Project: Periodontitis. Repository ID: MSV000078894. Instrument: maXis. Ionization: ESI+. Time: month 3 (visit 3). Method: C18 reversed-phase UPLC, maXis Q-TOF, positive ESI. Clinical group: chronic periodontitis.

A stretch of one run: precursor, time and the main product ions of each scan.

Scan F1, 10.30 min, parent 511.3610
     Ion m/z  rel_int [%]
-------------------------
     359.247           16
     378.289           11
     378.790           12
     465.252           28
     466.248           14
     508.581           40
     509.327           15
     509.590           19
     509.664           13
     511.364          100

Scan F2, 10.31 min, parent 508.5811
     Ion m/z  rel_int [%]
-------------------------
     198.992           28
     361.268           26
     378.292           23
     381.297           44
     398.275           41
     465.246           83
     467.750           24
     483.255           27
     505.388           24
     508.582          100

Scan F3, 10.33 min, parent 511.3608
     Ion m/z  rel_int [%]
-------------------------
     223.048           10
     378.285           32
     378.791           18
     465.246           34
     466.248           11
     508.582           35
     509.311           10
     509.591           18
     509.665           10
     511.361          100

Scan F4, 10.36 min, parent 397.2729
     Ion m/z  rel_int [%]
-------------------------
     112.027            8
     131.000           15
     245.157           10
     323.219            7
     341.237           11
     359.246           13
     378.289          100
     378.790           60
     379.292           13
     387.795            8

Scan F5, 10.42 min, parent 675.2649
     Ion m/z  rel_int [%]
-------------------------
     208.045           12
     250.256            6
     292.258            9
     293.268            6
     342.247            8
     407.139           93
     408.143           13
     473.012            5
     536.491            7
     675.266          100

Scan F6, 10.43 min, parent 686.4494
     Ion m/z  rel_int [%]
-------------------------
     164.002            5
     381.290            4
     505.482            4
     546.493            8
     553.155            6
     562.494            4
     565.175            6
     639.452            6
     644.452           15
     686.446          100

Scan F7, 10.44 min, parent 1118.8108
     Ion m/z  rel_int [%]
-------------------------
     381.301            8
     465.373            6
     466.534          100
     467.352            5
     467.539           51
     468.545           11
     469.544            5
    1042.925            6
    1118.815           10

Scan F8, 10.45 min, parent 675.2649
     Ion m/z  rel_int [%]
-------------------------
     138.054           11
     184.069            9
     185.078            7
     341.234           15
     357.242            9
     407.141           83
     408.150           28
     409.140           11
     537.498            9
     675.261          100

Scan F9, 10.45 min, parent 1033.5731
     Ion m/z  rel_int [%]
-------------------------
     381.295           44
     382.302           15
     385.233            8
     407.145           13
     408.142            5
     466.739            6
     675.263          100
     675.368            6
     676.264           46
     677.277           11

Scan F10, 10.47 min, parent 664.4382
     Ion m/z  rel_int [%]
-------------------------
     351.189            6
     487.276            5
     522.489            8
     524.503           38
     525.502           22
     660.679            6
     661.392            5
     661.927            5
     662.471            7
     664.436          100

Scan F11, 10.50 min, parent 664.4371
     Ion m/z  rel_int [%]
-------------------------
     312.289           10
     382.310            8
     495.251            8
     524.501           44
     525.503            9
     552.334           12
     661.506            7
     662.384            8
     662.461            9
     664.436          100

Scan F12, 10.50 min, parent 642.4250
     Ion m/z  rel_int [%]
-------------------------
     365.235            4
     373.246            4
     534.778            8
     576.204            6
     594.820            4
     596.791            6
     639.375            5
     639.465            5
     640.305            6
     642.423          100
